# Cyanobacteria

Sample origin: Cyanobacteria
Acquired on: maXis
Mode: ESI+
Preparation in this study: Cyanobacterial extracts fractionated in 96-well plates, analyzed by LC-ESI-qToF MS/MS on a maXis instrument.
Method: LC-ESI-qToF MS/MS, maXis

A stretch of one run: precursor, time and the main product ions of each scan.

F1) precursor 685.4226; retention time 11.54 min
M/Z,rel_int
226.9522,80
245.8925,40
352.9003,46
362.9225,100
383.1376,40
388.8662,39
420.8618,45
566.8907,52
616.5628,94
618.5478,51

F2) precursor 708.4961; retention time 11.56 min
M/Z,rel_int
439.2037,32
495.2653,100
496.2690,28
551.3277,30
552.3312,17
607.3874,14
608.3984,19
663.4517,55
664.4553,51
665.4589,12

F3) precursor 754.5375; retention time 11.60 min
M/Z,rel_int
226.9520,14
430.9137,8
616.5567,12
685.4354,100
685.6080,9
686.4388,37
687.4371,16
710.3855,11
711.3835,10
731.8030,8

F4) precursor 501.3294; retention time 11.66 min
M/Z,rel_int
158.9641,29
186.8873,7
226.9515,100
294.9351,8
320.8613,10
323.0654,7
362.9279,15
369.0051,8
388.8524,10
499.3618,10

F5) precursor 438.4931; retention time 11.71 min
M/Z,rel_int
263.1218,62
325.9865,58
336.9658,57
341.8866,54
368.3924,55
371.1577,100
382.6779,64
392.3552,80
431.9500,58
436.2710,66

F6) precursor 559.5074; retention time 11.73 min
M/Z,rel_int
226.9515,72
294.9514,100
352.9038,75
362.9260,56
422.9487,52
516.9521,48
524.8652,48
532.6500,48
557.4286,68
557.5076,57

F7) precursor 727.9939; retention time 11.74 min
M/Z,rel_int
685.4336,100
686.4376,59
687.4406,13

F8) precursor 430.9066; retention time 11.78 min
M/Z,rel_int
90.9768,10
146.1190,9
158.9646,16
194.8332,10
201.7952,11
226.9515,100
228.9579,14
329.2151,11
429.3091,16
429.3696,9

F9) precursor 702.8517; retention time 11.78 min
M/Z,rel_int
158.9642,57
226.9520,100
227.9501,13
294.9433,35
362.9263,36
430.9170,99
498.9000,33
551.3185,13
566.8909,18
634.8793,15

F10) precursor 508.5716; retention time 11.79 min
M/Z,rel_int
226.9476,70
256.2965,97
270.3091,62
282.3213,68
334.9529,68
371.1608,78
464.5197,65
465.2092,67
481.2763,71
506.5665,100

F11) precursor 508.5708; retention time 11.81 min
M/Z,rel_int
69.8812,68
158.9674,77
199.0869,73
256.2711,80
271.1469,68
317.9834,86
382.4057,77
494.9416,86
506.2881,70
506.5242,100

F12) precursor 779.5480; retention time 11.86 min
M/Z,rel_int
226.9530,92
265.2564,65
497.3040,100
512.2687,70
513.2770,58
523.3322,73
524.3226,66
775.4679,57
775.8771,58
777.5374,97

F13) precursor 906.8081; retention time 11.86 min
M/Z,rel_int
158.9699,31
226.9503,100
227.9559,15
294.9344,30
362.9220,35
430.9119,16
566.8889,15
634.8759,40
702.8649,24
770.8537,34

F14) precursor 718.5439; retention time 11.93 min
M/Z,rel_int
226.8929,6
362.8197,7
650.3900,100
651.3931,35
651.4664,6
651.7501,5
652.4126,8
653.4037,7
672.3575,6
714.4122,5

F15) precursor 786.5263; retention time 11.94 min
M/Z,rel_int
122.0629,11
226.8883,14
294.8623,9
362.8361,9
397.1193,9
586.7846,10
650.3912,100
651.3925,44
652.3869,11
784.5563,10

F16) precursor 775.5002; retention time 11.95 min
M/Z,rel_int
226.8263,22
363.7329,10
374.1011,10
493.9927,14
510.9912,100
511.9930,28
522.3046,14
523.0389,12
745.0524,9
768.6832,11

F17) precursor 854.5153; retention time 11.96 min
M/Z,rel_int
158.8764,30
191.0504,9
210.0599,10
226.8262,100
228.8317,13
243.8129,9
341.0299,9
444.1208,10
851.0852,10
851.2267,11

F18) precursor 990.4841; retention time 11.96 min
M/Z,rel_int
158.8766,27
177.8887,8
226.8255,100
227.8306,9
362.7266,67
363.7235,10
364.7367,9
495.3159,10
650.2118,14
987.2145,9

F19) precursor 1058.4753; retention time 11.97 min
M/Z,rel_int
133.0255,13
137.8956,10
158.8757,17
226.8266,100
227.8338,11
362.7230,21
362.8265,11
427.9136,12
430.6752,90
625.3764,14

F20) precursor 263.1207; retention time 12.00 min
M/Z,rel_int
148.9818,8
184.9746,10
248.0053,11
252.7215,15
260.8616,12
260.9875,100

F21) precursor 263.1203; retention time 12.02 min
M/Z,rel_int
127.0471,10
129.9159,8
242.7443,7
252.7285,9
260.9876,100
261.0389,8

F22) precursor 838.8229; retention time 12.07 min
M/Z,rel_int
158.9186,28
226.8883,100
362.8241,46
430.7971,46
498.7604,27
566.7347,49
634.6987,17
702.6729,65
703.6810,18
770.6253,37

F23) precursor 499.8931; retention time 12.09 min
M/Z,rel_int
158.9187,25
197.0546,9
226.8866,100
227.8933,13
228.9001,10
362.8245,41
388.7410,12
450.7502,10
496.4313,57
497.4333,15

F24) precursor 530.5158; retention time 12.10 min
M/Z,rel_int
147.1355,8
158.9627,14
226.9516,100
284.8540,7
362.9273,14
464.3319,8
498.8992,12
514.4026,7
526.8228,8
528.5493,20

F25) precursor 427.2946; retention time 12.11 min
M/Z,rel_int
77.8758,7
108.1323,8
158.9626,25
164.1223,8
189.0639,9
192.9091,8
226.9510,100
294.9420,7
409.3167,8
427.2954,16

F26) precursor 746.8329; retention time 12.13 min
M/Z,rel_int
200.9533,11
226.9533,16
511.2737,19
675.6280,11
676.5664,13
693.3371,11
695.3353,12
709.3792,100
710.3870,53
711.3859,13

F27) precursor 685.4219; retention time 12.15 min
M/Z,rel_int
158.9751,13
404.3084,11
545.4376,11
616.5654,12
618.5453,100
619.5419,28
620.5562,33
640.5273,11
677.5181,10
683.4495,11

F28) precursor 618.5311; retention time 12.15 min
M/Z,rel_int
95.9854,26
208.9397,24
226.9489,29
264.0045,23
284.7174,22
340.3545,25
350.2737,25
406.7694,26
534.5781,22
616.5700,100

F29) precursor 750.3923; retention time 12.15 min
M/Z,rel_int
226.9501,7
618.5419,8
619.5472,5
694.3435,5
709.3793,100
710.3826,51
711.3809,46
712.3853,18
746.8444,5
747.8452,6

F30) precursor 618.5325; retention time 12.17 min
M/Z,rel_int
117.0924,45
184.8922,32
226.9454,45
257.2183,33
258.3079,35
379.1820,35
584.8729,32
600.5645,32
616.1138,36
616.5652,100

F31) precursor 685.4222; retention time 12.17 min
M/Z,rel_int
248.8571,11
333.2424,9
445.2129,10
451.1371,9
575.8301,9
618.5444,100
619.5481,51
620.5475,38
621.5476,27
640.5251,14

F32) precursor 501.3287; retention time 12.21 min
M/Z,rel_int
158.9635,20
194.0586,6
224.1972,6
226.9512,100
227.9536,8
362.9285,15
430.9163,6
461.1949,6
498.5846,7
499.3507,22

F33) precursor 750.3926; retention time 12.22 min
M/Z,rel_int
618.5438,5
709.3817,100
710.3838,43
711.3824,49
712.3824,16

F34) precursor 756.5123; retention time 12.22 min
M/Z,rel_int
618.5425,41
619.5553,18
621.5709,7
711.3796,100
712.3803,88
713.3849,32
714.3854,12
752.4009,8
754.4106,10
756.5220,8

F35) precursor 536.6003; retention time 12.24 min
M/Z,rel_int
174.0679,75
202.0381,93
252.2502,73
256.2648,75
492.5529,78
506.5077,85
515.4291,85
532.5469,78
533.8322,100
534.8351,75

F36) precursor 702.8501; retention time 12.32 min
M/Z,rel_int
158.9635,28
226.7378,13
226.9527,100
345.1629,19
362.9270,21
404.1366,15
430.9158,90
498.9021,41
566.8906,21
567.8846,12

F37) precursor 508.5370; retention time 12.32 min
M/Z,rel_int
184.1060,56
226.9566,52
256.2607,100
257.2795,77
270.3091,53
284.2937,68
284.3315,51
413.2702,52
416.4159,63
505.5371,57

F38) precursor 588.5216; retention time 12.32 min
M/Z,rel_int
133.9868,68
135.0533,86
226.9509,67
247.1025,70
296.3292,64
456.8231,75
477.2068,100
492.9300,68
542.9539,83
544.3832,70

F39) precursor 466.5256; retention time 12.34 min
M/Z,rel_int
209.9621,65
226.9565,89
242.2816,71
265.9644,100
282.1136,64
319.0954,68
357.3414,61
370.6578,60
412.7639,73
464.0974,60

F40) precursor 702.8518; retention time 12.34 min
M/Z,rel_int
158.9628,70
226.9515,74
227.9609,15
289.1019,24
345.1588,19
362.9270,65
430.9126,100
431.9145,14
498.9034,26
566.8887,24

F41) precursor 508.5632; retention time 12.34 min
M/Z,rel_int
216.9244,40
238.2536,40
256.2619,100
258.2697,42
270.3120,44
284.2926,58
370.9874,40
449.2244,36
506.2948,39
506.5257,53

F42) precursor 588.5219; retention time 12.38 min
M/Z,rel_int
136.1096,75
226.9525,100
454.8177,70
551.7200,76
555.3584,70
574.4834,87
582.5545,92
585.2141,76
586.5751,83
586.5952,76

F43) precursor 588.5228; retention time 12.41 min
M/Z,rel_int
158.9603,4
159.9747,2
226.9498,3
317.9078,2
362.9209,2
558.3536,2
574.9402,2
584.7161,2
586.3207,2
588.5316,100

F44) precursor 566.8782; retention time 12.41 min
M/Z,rel_int
90.9763,23
158.9645,48
226.9511,80
236.2340,27
264.2625,23
320.3297,54
362.9231,100
430.9093,29
548.5355,36
549.5403,30

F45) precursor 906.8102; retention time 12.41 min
M/Z,rel_int
158.9630,15
226.9505,100
294.9342,11
362.9169,13
430.9166,21
498.8987,13
522.6061,10
634.8688,13
702.8600,32
770.8474,21
